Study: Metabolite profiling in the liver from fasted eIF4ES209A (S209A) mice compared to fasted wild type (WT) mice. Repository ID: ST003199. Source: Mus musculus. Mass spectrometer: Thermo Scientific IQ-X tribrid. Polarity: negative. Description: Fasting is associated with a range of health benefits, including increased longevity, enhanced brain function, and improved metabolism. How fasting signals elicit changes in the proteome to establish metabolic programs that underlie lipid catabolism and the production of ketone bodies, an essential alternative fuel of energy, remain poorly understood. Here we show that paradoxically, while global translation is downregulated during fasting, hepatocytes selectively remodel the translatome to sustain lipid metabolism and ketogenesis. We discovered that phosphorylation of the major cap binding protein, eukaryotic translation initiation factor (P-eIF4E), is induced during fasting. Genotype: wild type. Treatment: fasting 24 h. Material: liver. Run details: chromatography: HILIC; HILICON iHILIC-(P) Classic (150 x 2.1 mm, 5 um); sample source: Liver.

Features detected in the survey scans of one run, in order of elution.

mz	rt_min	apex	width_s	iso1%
148.924	3.14	2.8e4	39	-
394.093	3.14	2.6e4	7	-
322.108	3.14	2.2e4	6	-
77.014	3.14	2.0e4	15	-
199.170	3.14	1.9e4	32	-
91.040	3.14	1.8e4	36	-
110.036	3.14	1.7e4	42	-
320.956	3.14	1.7e4	7	-
418.187	3.14	1.7e4	17	-
109.041	3.14	1.5e4	37	-
94.030	3.14	1.5e4	34	-
269.139	3.14	1.2e4	18	-
139.897	3.14	1.1e4	15	-
183.103	3.14	1.0e4	20	-
220.147	3.14	9.9e3	15	-
127.015	3.14	9.7e3	36	-
178.054	3.14	9.7e3	37	-
146.028	3.14	9.6e3	6	-
580.325	3.14	9.5e3	13	-
765.525	3.14	9.5e3	19	-
167.071	3.14	9.1e3	25	-
96.977	3.14	8.8e3	28	-
306.171	3.14	8.8e3	32	-
99.020	3.14	8.3e3	37	-
512.268	3.17	1.1e5	7	-
356.029	3.17	4.9e4	10	-
265.943	3.17	4.2e4	9	-
407.280	3.17	2.1e4	9	-
124.007	3.17	1.8e4	15	-
157.087	3.17	1.8e4	20	-
92.025	3.17	1.7e4	36	-
227.202	3.17	1.6e4	17	-
566.113	3.17	1.6e4	7	-
185.112	3.17	1.5e4	23	-
265.148	3.17	1.5e4	32	-
111.938	3.17	1.4e4	37	-
270.101	3.17	1.3e4	15	-
481.161	3.17	1.1e4	7	-
101.061	3.19	6.7e4	17	-
333.043	3.19	5.7e4	7	-
167.017	3.19	4.8e4	6	-
194.049	3.19	2.9e4	9	-
295.115	3.19	2.5e4	9	-
281.089	3.19	2.0e4	9	-
106.981	3.19	1.9e4	10	-
370.999	3.19	1.8e4	7	-
231.099	3.19	1.5e4	10	-
123.056	3.19	1.4e4	40	-
237.091	3.19	1.1e4	17	-
91.030	3.22	1.6e5	39	-
215.838	3.22	1.5e5	7	-
146.966	3.22	1.3e5	9	-
316.739	3.22	1.2e5	7	-
236.005	3.22	1.2e5	12	-
377.106	3.22	1.2e5	10	14
161.914	3.22	1.1e5	9	-
166.021	3.22	1.0e5	12	-
250.996	3.22	1.0e5	10	-
355.025	3.22	6.7e4	9	-
217.836	3.22	6.1e4	7	-
318.737	3.22	5.8e4	7	-
147.066	3.22	5.7e4	12	-
210.088	3.22	4.7e4	13	-
79.957	3.22	4.6e4	13	-
71.014	3.22	4.5e4	26	-
226.830	3.22	3.4e4	7	-
358.045	3.22	2.9e4	9	-
251.088	3.22	2.8e4	9	-
114.902	3.22	2.1e4	40	-
224.803	3.22	2.1e4	10	-
123.989	3.22	2.1e4	9	-
166.029	3.22	2.0e4	9	-
278.099	3.22	2.0e4	10	-
266.970	3.22	2.0e4	9	-
162.940	3.22	1.6e4	7	-
148.007	3.22	1.5e4	10	-
304.770	3.22	1.4e4	7	-
603.315	3.22	1.4e4	13	-
162.914	3.22	1.3e4	6	-
182.989	3.22	1.2e4	18	-
219.044	3.22	1.2e4	15	-
124.984	3.22	1.2e4	6	-
226.801	3.22	1.2e4	7	-
297.244	3.22	1.1e4	18	-
115.921	3.22	1.1e4	6	-
444.199	3.22	8.7e3	13	-
104.025	3.22	8.6e3	32	-
116.935	3.24	7.1e4	9	-
90.010	3.24	5.2e4	40	-
173.093	3.24	4.3e4	9	-
385.129	3.24	3.7e4	7	-
219.087	3.24	3.7e4	16	-
314.136	3.24	2.9e4	18	-
171.052	3.24	2.8e4	9	-
224.023	3.24	2.5e4	16	-
112.016	3.24	1.8e4	15	-
460.176	3.24	1.5e4	15	-
399.144	3.24	1.5e4	15	-
272.096	3.24	1.3e4	9	-
136.948	3.24	1.1e4	35	-
179.071	3.24	1.0e4	32	-
96.020	3.24	1.0e4	7	-
218.121	3.24	9.7e3	10	-
156.030	3.24	8.8e3	10	-
145.051	3.27	1.8e4	24	-
210.044	3.29	1.3e5	12	8
318.029	3.29	2.9e4	15	-
257.078	3.29	1.4e4	10	-
284.089	3.29	8.6e3	6	-
146.082	3.32	2.1e4	13	-
303.081	3.32	1.7e4	7	-
240.087	3.34	1.8e4	43	-
429.191	3.37	3.0e4	15	18
409.128	3.37	9.7e3	11	-
445.200	3.37	9.3e3	9	-
459.196	3.37	9.3e3	9	-
215.073	3.39	9.5e4	11	10
437.214	3.39	7.0e4	9	21
112.040	3.39	5.4e4	16	-
214.077	3.39	2.4e4	11	-
277.056	3.39	9.3e3	11	-
314.127	3.39	8.9e3	12	-
103.055	3.39	8.9e3	11	-
190.018	3.42	7.4e4	44	-
103.030	3.42	1.7e4	12	-
103.317	3.42	1.6e4	14	-
102.764	3.42	1.6e4	14	-
330.136	3.42	1.5e4	11	-
196.028	3.44	6.6e4	12	-
103.046	3.44	4.2e4	15	-
103.049	3.44	2.6e4	14	-
201.088	3.44	1.7e4	15	-
200.061	3.49	4.1e4	8	-
169.062	3.49	2.7e4	14	-
251.078	3.49	1.2e4	12	-
267.073	3.49	1.0e4	14	-
190.072	3.49	1.0e4	14	-
130.931	3.54	5.6e4	7	-
238.087	3.57	4.9e4	11	-
249.063	3.59	1.5e5	12	11
186.045	3.59	9.9e4	9	-
87.009	3.59	8.1e4	14	-
71.014	3.59	3.2e4	9	-
300.112	3.59	1.8e4	9	-
89.246	3.59	1.7e4	11	-
88.803	3.59	1.5e4	11	-
263.041	3.59	1.0e4	9	-
544.233	3.59	8.7e3	20	-
221.012	3.62	5.5e4	11	-
487.237	3.64	6.9e4	12	23
243.115	3.64	4.5e4	17	23
89.035	3.64	1.0e4	8	-
204.033	3.64	9.3e3	18	-
154.026	3.64	8.9e3	11	-
239.071	3.67	1.0e4	9	-
255.089	3.69	1.2e5	14	14
240.100	3.69	4.7e4	11	33
481.208	3.69	2.9e4	17	23
204.088	3.69	1.2e4	11	-
116.035	3.72	5.4e4	9	-
404.150	3.72	2.0e4	12	19
114.936	3.75	9.2e4	17	-
217.035	3.75	6.2e4	9	8
174.077	3.75	5.2e4	9	-
231.099	3.75	3.7e4	9	-
147.066	3.75	2.6e4	11	-
203.104	3.75	2.4e4	11	-
89.021	3.75	2.0e4	11	-
175.025	3.75	1.1e4	12	-
139.938	3.75	1.1e4	45	-
205.065	3.77	1.3e5	9	6
201.088	3.77	4.0e4	9	-
253.131	3.77	3.9e4	11	-
130.051	3.77	2.0e4	29	-
250.039	3.77	1.9e4	14	-
133.051	3.77	1.8e4	9	-
472.162	3.77	1.7e4	9	-
154.051	3.77	1.1e4	15	-
150.023	3.80	7.0e4	9	-
87.045	3.80	6.5e4	15	-
244.130	3.80	6.5e4	12	11
375.131	3.80	1.6e4	11	-
227.129	3.80	1.5e4	28	-
164.035	3.80	1.5e4	11	-
329.085	3.82	4.3e4	14	10
232.119	3.82	2.9e4	9	-
399.100	3.82	2.0e4	14	-
356.121	3.82	1.3e4	12	-
354.142	3.82	1.2e4	9	-
304.046	3.82	1.2e4	15	-
236.079	3.82	1.2e4	9	-
264.074	3.82	9.2e3	8	-
294.084	3.82	9.1e3	12	-
134.036	3.82	8.6e3	11	-
347.051	3.82	8.5e3	12	-
73.029	3.85	1.5e5	9	-
326.111	3.85	9.2e4	12	13
104.043	3.85	7.9e4	19	-
288.072	3.85	7.4e4	14	11
107.036	3.85	5.1e4	12	-
